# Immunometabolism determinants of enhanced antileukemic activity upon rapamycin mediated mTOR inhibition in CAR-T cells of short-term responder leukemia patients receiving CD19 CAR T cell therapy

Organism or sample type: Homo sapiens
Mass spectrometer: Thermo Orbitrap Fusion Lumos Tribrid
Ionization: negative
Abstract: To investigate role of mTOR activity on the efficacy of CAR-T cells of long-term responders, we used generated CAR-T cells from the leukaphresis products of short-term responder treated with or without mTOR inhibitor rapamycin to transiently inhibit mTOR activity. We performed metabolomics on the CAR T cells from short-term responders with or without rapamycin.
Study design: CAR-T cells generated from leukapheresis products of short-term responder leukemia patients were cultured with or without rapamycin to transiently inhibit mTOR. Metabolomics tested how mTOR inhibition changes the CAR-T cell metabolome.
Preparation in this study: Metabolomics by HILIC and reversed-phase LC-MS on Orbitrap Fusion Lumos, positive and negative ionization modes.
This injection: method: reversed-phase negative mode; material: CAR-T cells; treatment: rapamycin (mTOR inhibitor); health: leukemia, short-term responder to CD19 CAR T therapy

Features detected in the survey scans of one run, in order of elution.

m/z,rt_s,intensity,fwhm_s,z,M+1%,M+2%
274.8852,58,3.9e5,4,-,-,-
569.8500,58,3.7e5,5,-,-,-
326.9035,58,3.5e5,4,-,-,-
462.8787,58,3.3e5,5,-,-,-
433.8755,58,3.3e5,4,-,-,-
464.8788,58,3.2e5,3,-,-,-
328.9039,58,2.9e5,5,-,-,-
320.8909,58,2.8e5,4,-,-,-
532.8662,58,2.7e5,3,-,-,-
600.8540,58,2.7e5,4,-,-,-
334.9113,58,2.6e5,3,-,-,-
297.9007,58,2.0e5,3,-,-,-
398.8868,58,2.0e5,3,-,-,-
252.9033,58,1.5e5,3,-,-,-
330.8992,58,1.0e5,3,-,-,-
711.8378,59,6.8e5,5,-,-,-
770.8654,59,6.8e5,4,-,-,-
478.8480,59,6.6e5,5,-,-,-
546.8355,59,6.3e5,5,-,-,-
582.8803,59,5.2e5,5,-,-,-
779.8240,59,5.2e5,5,-,-,-
650.8682,59,4.8e5,5,-,-,-
614.8232,59,4.7e5,5,-,-,-
838.8525,59,4.6e5,4,-,-,-
446.9049,59,4.5e5,5,-,-,-
514.8927,59,4.3e5,5,-,-,-
682.8110,59,4.2e5,5,-,-,-
598.8536,59,3.5e5,5,-,-,-
954.7605,59,3.2e5,4,-,-,-
637.8384,59,3.1e5,5,-,-,-
750.7980,59,3.0e5,4,-,-,-
886.7726,59,2.8e5,5,-,-,-
734.8285,59,2.8e5,4,-,-,-
238.9317,59,2.7e5,5,-,-,-
818.7861,59,2.7e5,4,-,-,-
906.8404,59,2.7e5,3,-,-,-
668.8415,59,2.7e5,3,-,-,-
669.8478,59,2.6e5,3,-,-,-
915.7978,59,2.2e5,3,-,-,-
580.8656,59,2.1e5,5,-,-,-
802.8156,59,1.9e5,3,-,-,-
312.9429,59,1.9e5,3,-,-,-
736.8294,59,1.7e5,3,-,-,-
716.8424,59,1.4e5,3,-,-,-
747.8694,59,5.8e5,5,1,29,-
815.8565,59,5.1e5,5,-,-,-
200.9653,59,4.9e5,5,-,-,-
849.8499,59,4.8e5,4,-,-,-
781.8633,59,4.8e5,4,-,-,-
820.3368,59,4.7e5,6,-,-,-
883.8440,59,4.6e5,3,-,-,-
786.3433,59,4.5e5,5,2,108,-
713.8760,59,4.5e5,5,-,-,-
752.3490,59,4.1e5,7,-,-,-
854.3303,59,4.1e5,5,2,95,-
888.3244,59,3.9e5,6,-,-,-
718.3558,59,3.5e5,3,2,132,-
721.8633,59,3.5e5,4,-,-,-
530.8660,59,3.4e5,4,-,-,-
847.8104,59,3.3e5,6,-,-,-
737.8358,59,3.2e5,4,-,-,-
679.8823,59,3.1e5,4,-,-,-
666.8412,59,2.9e5,5,-,-,-
839.8161,59,2.9e5,4,-,-,-
985.8245,59,2.9e5,3,-,-,-
873.8098,59,2.6e5,6,-,-,-
990.3055,59,2.4e5,4,2,84,-
334.9244,59,2.4e5,3,-,-,-
703.8418,59,2.3e5,4,-,-,-
959.8183,59,2.3e5,3,-,-,-
899.8189,59,2.3e5,5,-,-,-
1024.2989,59,2.3e5,5,-,-,-
748.3705,59,2.0e5,3,2,84,-
729.8510,59,2.0e5,3,-,-,-
687.8697,59,1.9e5,4,-,-,-
983.7849,59,1.4e5,4,-,-,-
951.8313,60,4.1e5,6,-,-,-
917.8377,60,4.0e5,3,-,-,-
755.8571,60,3.8e5,3,-,-,-
156.9755,60,3.7e5,8,-,-,-
922.3181,60,3.6e5,5,2,69,-
857.8374,60,3.6e5,4,-,-,-
823.8446,60,3.3e5,5,-,-,-
891.8314,60,3.2e5,4,-,-,-
771.8293,60,3.1e5,5,-,-,-
763.8439,60,3.1e5,5,1,61,-
956.3111,60,3.1e5,4,-,-,-
380.9040,60,2.8e5,8,-,-,-
1053.8074,60,2.8e5,3,-,-,-
925.8244,60,2.8e5,3,-,-,-
290.9348,60,2.7e5,5,-,-,-
805.8228,60,2.6e5,4,-,-,-
831.8321,60,2.4e5,4,-,-,-
797.8382,60,2.1e5,4,-,-,-
816.3581,60,2.0e5,3,-,-,-
794.3288,60,1.9e5,4,-,-,-
918.3397,60,1.9e5,3,-,-,-
358.9222,60,1.8e5,5,-,-,-
889.8270,60,1.8e5,3,-,-,-
1019.8191,61,4.8e5,6,-,-,-
787.8459,61,3.3e5,5,-,-,-
941.7974,61,2.8e5,4,-,-,-
1291.7685,61,2.7e5,4,-,-,-
907.8039,61,2.0e5,4,-,-,-
967.8065,61,2.0e5,4,-,-,-
862.3518,61,3.4e5,5,-,-,-
993.8115,61,2.5e5,4,-,-,-
1121.7951,61,2.2e5,5,-,-,-
1194.7677,61,2.0e5,5,-,-,-
1126.7787,61,1.6e5,4,-,-,-
246.9449,62,6.9e5,9,-,-,-
1155.7949,62,3.7e5,6,-,-,-
448.8920,62,2.5e5,5,-,-,-
652.8560,62,2.4e5,3,-,-,-
1370.7502,63,7.3e5,5,-,-,-
1404.7457,63,5.9e5,6,-,-,-
1235.2798,63,4.8e5,5,-,-,-
1042.4818,63,4.5e5,4,3,103,-
1206.4436,63,4.4e5,4,-,-,-
1269.2729,63,4.3e5,6,2,87,-
1438.7379,63,4.1e5,4,-,-,-
790.8457,63,3.4e5,6,-,-,-
722.8585,63,3.2e5,6,-,-,-
1020.1529,63,3.1e5,4,-,-,-
1345.7461,63,3.1e5,5,-,-,-
1156.1282,63,3.1e5,4,-,-,-
1446.7282,63,2.9e5,4,-,-,-
1189.4398,63,2.8e5,3,-,-,-
1274.7630,63,2.8e5,4,-,-,-
1223.7805,63,2.7e5,5,-,-,-
1371.2535,63,2.4e5,4,-,-,-
974.1599,63,7.2e5,6,-,-,-
1167.2928,63,6.9e5,6,-,-,-
1178.1226,63,5.5e5,4,-,-,-
518.8946,63,5.3e5,6,-,-,-
951.4969,63,5.3e5,5,-,-,-
1087.8068,63,5.2e5,6,-,-,-
1342.0841,63,4.8e5,4,-,-,-
1002.4815,63,4.8e5,4,-,-,-
1296.7592,63,4.6e5,4,-,-,-
1025.1442,63,4.6e5,5,3,130,-
1081.2862,63,4.5e5,4,2,143,-
1133.1316,63,4.2e5,4,-,-,-
1212.1015,63,4.1e5,4,-,-,-
450.9077,63,4.1e5,7,-,-,-
1206.7753,63,4.1e5,4,-,-,-
1337.2610,63,4.0e5,4,-,-,-
654.8701,63,3.9e5,6,-,-,-
1229.1067,63,3.8e5,5,-,-,-
1161.4528,63,3.7e5,5,-,-,-
382.9198,63,3.6e5,7,-,-,-
1065.4791,63,3.4e5,5,3,287,-
1201.1194,63,3.3e5,4,-,-,-
1133.4663,63,3.2e5,4,3,210,-
1234.4299,63,3.0e5,4,-,-,-
584.8672,63,2.6e5,4,-,-,-
858.8336,63,2.5e5,6,-,-,-
1058.1225,63,2.5e5,3,-,-,-
1035.7937,63,2.4e5,5,-,-,-
1201.4543,63,2.4e5,3,3,198,-
1319.2390,63,1.8e5,3,2,224,-
956.8210,64,7.3e5,5,-,-,-
1175.2799,64,7.2e5,4,2,75,-
1183.4464,64,7.1e5,5,-,-,-
1155.4596,64,6.9e5,5,-,-,-
1070.4694,64,6.7e5,5,-,-,-
1030.1346,64,6.5e5,5,-,-,-
1110.1349,64,6.5e5,5,-,-,-
911.3168,64,6.2e5,5,2,102,-
1209.2742,64,5.9e5,5,2,89,-
1228.7718,64,5.8e5,4,-,-,-
1065.1446,64,5.3e5,5,-,-,-
1166.4437,64,5.3e5,3,-,-,-
1161.1191,64,5.3e5,4,-,-,-
1412.7333,64,5.1e5,4,-,-,-
1053.1311,64,4.9e5,3,-,-,-
586.8822,64,4.9e5,5,-,-,-
1144.1145,64,4.8e5,3,-,-,-
1054.7779,64,4.7e5,5,-,-,-
997.1568,64,4.5e5,4,-,-,-
1076.1273,64,4.4e5,2,-,-,-
1234.0967,64,4.2e5,4,-,-,-
1251.4341,64,4.1e5,4,3,135,-
962.1473,64,4.1e5,4,-,-,-
1347.4083,64,4.1e5,4,-,-,-
934.1601,64,4.0e5,5,-,-,-
596.8847,64,4.0e5,6,-,-,-
1184.1149,64,4.0e5,4,-,-,-
1246.1093,64,3.9e5,4,-,-,-
1319.4209,64,3.8e5,5,-,-,-
957.1568,64,3.8e5,4,-,-,-
1178.4568,64,3.7e5,5,-,-,-
1302.0832,64,3.5e5,4,-,-,-
1007.8056,64,3.4e5,4,-,-,-
1386.7276,64,3.4e5,4,-,-,-
1291.4329,64,3.4e5,4,-,-,-
1379.2406,64,2.9e5,4,-,-,-
1171.7684,64,2.9e5,3,-,-,-
1302.4171,64,2.8e5,3,3,328,-
1480.7222,64,2.8e5,4,-,-,-
1342.4187,64,2.8e5,5,-,-,-
1188.7683,64,7.2e5,4,-,-,-
1143.4473,64,7.1e5,4,-,-,-
809.3361,64,7.0e5,5,-,-,-
945.3105,64,6.8e5,5,2,173,-
979.4847,64,6.7e5,6,3,108,-
1243.2665,64,6.7e5,4,-,-,-
775.3421,64,6.4e5,5,2,112,-
1098.1214,64,6.4e5,4,-,-,-
1250.7523,64,6.4e5,4,1,87,-
631.3808,64,6.2e5,5,2,58,-
1201.2863,64,6.0e5,6,2,78,-
816.8216,64,6.0e5,4,-,-,-
1318.7388,64,6.0e5,3,1,68,-
1378.7404,64,6.0e5,4,-,-,-
1121.4520,64,5.9e5,4,-,-,-
1007.4718,64,5.9e5,4,-,-,-
1279.4216,64,5.8e5,3,-,-,-
1047.2921,64,5.8e5,4,2,154,-
979.3043,64,5.7e5,5,2,128,-
1048.1395,64,5.6e5,5,-,-,-
1116.1279,64,5.5e5,4,-,-,-
1274.0966,64,5.5e5,4,-,-,-
1166.1105,64,5.3e5,5,-,-,-
1277.2603,64,5.3e5,4,-,-,-
1013.2986,64,5.3e5,5,2,144,-
638.8656,64,5.0e5,4,-,-,-
1143.7795,64,5.0e5,5,-,-,-
1075.7936,64,4.9e5,4,-,-,-
884.8084,64,4.9e5,4,-,-,-
1256.7563,64,4.8e5,4,-,-,-
1126.1086,64,4.7e5,2,-,-,-
1211.4348,64,4.6e5,4,-,-,-
1217.2610,64,4.5e5,2,2,85,-
1115.2788,64,4.4e5,4,2,189,-
1098.4573,64,4.3e5,5,-,-,-
1183.2669,64,4.2e5,4,2,146,-
1096.7605,64,4.2e5,3,-,-,-
1088.7725,64,4.1e5,2,-,-,-
1149.2725,64,4.0e5,4,2,132,-
1345.2482,64,3.8e5,4,-,-,-
1311.2537,64,3.7e5,4,-,-,-
1138.7886,64,3.7e5,5,-,-,-
1324.7455,64,3.6e5,3,-,-,-
1262.0855,64,3.2e5,3,-,-,-
960.7830,65,7.2e5,5,-,-,-
741.3484,65,7.0e5,4,-,-,-
952.7959,65,7.0e5,3,-,-,-
877.3232,65,6.7e5,5,2,172,-
707.3548,65,5.0e5,4,2,110,-
1020.7839,65,3.9e5,4,-,-,-
1122.7655,65,3.4e5,4,-,-,-
986.7910,66,7.1e5,6,-,-,-
990.8914,66,6.4e5,2,-,-,-
984.8011,66,5.4e5,6,-,-,-
748.8346,66,5.0e5,5,-,-,-
1190.7538,66,3.8e5,4,-,-,-
622.8449,66,2.6e5,5,-,-,-
1040.7439,66,7.1e5,2,-,-,-
128.9595,66,7.0e5,5,-,-,-
610.8374,66,6.8e5,2,-,-,-
680.8485,66,4.8e5,3,-,-,-
416.8838,66,3.3e5,3,-,-,-
173.1044,68,3.1e5,4,-,-,-
610.8625,68,4.3e5,4,-,-,-
654.9271,69,7.3e5,2,-,-,-
536.7867,69,7.1e5,2,-,-,-
346.7752,69,6.4e5,2,-,-,-
572.7632,69,5.9e5,2,-,-,-
408.7759,69,5.8e5,2,-,-,-
570.7188,69,5.7e5,2,-,-,-
384.0882,69,5.3e5,2,-,-,-
183.9630,69,5.0e5,2,-,-,-
288.8167,69,4.8e5,2,-,-,-
406.7776,69,4.7e5,2,-,-,-
359.8836,69,4.3e5,2,-,-,-
258.8736,69,4.3e5,3,-,-,-
301.9250,69,4.2e5,2,-,-,-
344.7781,69,4.1e5,2,-,-,-
350.8169,69,4.1e5,2,-,-,-
421.8840,69,4.0e5,2,-,-,-
634.7639,69,3.9e5,2,-,-,-
131.0463,69,3.8e5,3,-,-,-
418.8255,69,3.8e5,2,-,-,-
574.7609,69,3.7e5,2,-,-,-
596.7432,69,3.5e5,2,-,-,-
468.7786,69,3.1e5,2,-,-,-
142.9752,69,2.8e5,6,-,-,-
311.0243,69,2.2e5,2,-,-,-
132.8682,69,1.9e5,8,-,-,-
225.9866,69,6.9e5,3,-,-,-
363.9253,69,6.6e5,2,-,-,-
478.8282,69,6.2e5,2,-,-,-
138.9147,69,6.0e5,5,-,-,-
345.9454,69,4.7e5,2,-,-,-
108.9020,69,4.6e5,6,-,-,-
287.9869,69,4.4e5,3,-,-,-
344.0191,69,4.4e5,3,-,-,-
410.8203,69,4.2e5,4,-,-,-
407.9459,69,4.1e5,2,-,-,-
110.8991,69,3.0e5,6,-,-,-
472.8204,69,2.9e5,5,-,-,-
172.8995,69,2.7e5,6,-,-,-
694.9450,69,2.6e5,3,-,-,-
126.0032,69,2.4e5,3,-,-,-
218.9328,69,2.1e5,6,-,-,-
525.9784,69,1.8e5,3,-,-,-
252.9054,70,7.2e5,6,-,-,-
170.9024,70,6.8e5,7,-,-,-
232.9027,70,5.1e5,7,-,-,-
169.8342,70,5.0e5,7,-,-,-
406.0196,70,4.9e5,5,-,-,-
385.9639,70,4.8e5,3,-,-,-
352.8617,70,4.7e5,6,-,-,-
214.0487,70,4.5e5,4,-,-,-
219.0455,70,4.4e5,2,-,-,-
168.0432,70,4.4e5,4,-,-,-
696.7645,70,3.6e5,6,-,-,-
168.0279,70,2.9e5,3,-,-,-
254.9024,70,2.7e5,6,-,-,-
505.9226,70,2.3e5,3,-,-,-
253.0865,70,2.2e5,2,-,-,-
280.0357,70,1.6e5,3,-,-,-
338.8919,70,1.3e5,3,-,-,-
290.9658,70,1.2e5,10,-,-,-
469.9901,70,9.8e4,4,-,-,-
334.0079,70,8.6e4,2,-,-,-
712.7389,70,8.4e4,4,-,-,-
259.0227,70,4.8e5,12,-,-,-
244.0229,70,4.6e5,3,-,-,-
158.9255,70,3.9e5,6,-,-,-
674.7828,70,3.6e5,6,-,-,-
138.8901,70,3.1e5,9,-,-,-
376.1018,70,2.4e5,5,-,-,-
296.8951,70,2.3e5,7,-,-,-
363.9820,70,2.3e5,3,-,-,-
255.8160,70,2.2e5,6,-,-,-
225.8288,70,1.9e5,8,-,-,-
330.8798,70,1.8e5,6,-,-,-
263.8025,70,1.5e5,6,-,-,-
178.9404,70,1.4e5,5,-,-,-
772.7593,70,1.3e5,6,-,-,-
102.0561,70,1.2e5,3,-,-,-
570.7974,70,1.1e5,6,-,-,-
384.0376,70,9.6e4,3,-,-,-
258.8117,70,9.0e4,5,-,-,-
233.8352,71,5.3e5,5,-,-,-
165.0406,71,4.8e5,4,-,-,-
235.8323,71,3.6e5,5,-,-,-
294.0696,71,2.5e5,5,-,-,-
260.9803,71,2.3e5,3,-,-,-
258.9825,71,2.0e5,3,-,-,-
191.0200,71,1.8e5,3,-,-,-
630.8190,71,1.6e5,5,-,-,-
219.8392,71,1.3e5,11,-,-,-
794.7415,71,1.3e5,6,-,-,-
179.8923,71,1.2e5,4,-,-,-
412.0316,71,1.1e5,4,-,-,-
593.9912,71,7.9e4,4,-,-,-
210.9626,71,7.6e4,5,-,-,-
277.0331,72,2.7e5,5,-,-,-
383.8092,72,1.4e5,6,-,-,-
195.9923,72,1.3e5,3,-,-,-
445.0539,72,1.3e5,5,-,-,-
268.9836,72,1.2e5,8,-,-,-
474.0318,72,1.2e5,4,-,-,-
565.8149,72,1.1e5,5,-,-,-
750.7775,72,1.1e5,5,-,-,-
572.0088,72,1.0e5,4,-,-,-
283.8349,72,8.7e4,5,-,-,-
603.8128,72,7.2e4,5,-,-,-
237.8294,72,6.7e4,3,-,-,-
428.8567,72,6.5e4,6,-,-,-
381.8121,72,4.4e5,6,-,-,-
167.8369,72,3.4e5,8,-,-,-
178.8939,72,1.8e5,4,-,-,-
307.1152,72,1.5e5,5,-,-,-
452.0500,72,1.4e5,4,-,-,-
323.8059,72,1.3e5,6,-,-,-
316.9099,72,1.0e5,5,-,-,-
614.8031,72,8.8e4,6,-,-,-
197.8949,72,7.5e4,6,-,-,-
543.8329,72,7.0e4,5,-,-,-
219.8669,72,6.8e4,3,-,-,-
134.8891,73,2.2e5,9,-,-,-
233.0071,73,1.4e5,4,-,-,-
221.8639,73,9.2e4,4,-,-,-
592.8218,73,8.2e4,5,-,-,-
124.9916,73,4.3e5,6,-,-,-
134.9009,73,2.6e5,11,-,-,-
134.8997,73,2.1e5,8,-,-,-
157.0369,73,1.0e5,5,-,-,-
308.0993,74,6.6e5,5,1,14,-
154.8692,74,5.5e5,13,-,-,-
156.8661,74,3.6e5,13,-,-,-
159.9655,74,2.4e5,5,-,-,-
367.0621,74,1.5e5,6,-,-,-
366.0579,74,1.1e5,5,-,-,-
406.0764,74,1.0e5,5,-,-,-
377.0864,74,8.0e4,13,-,-,-
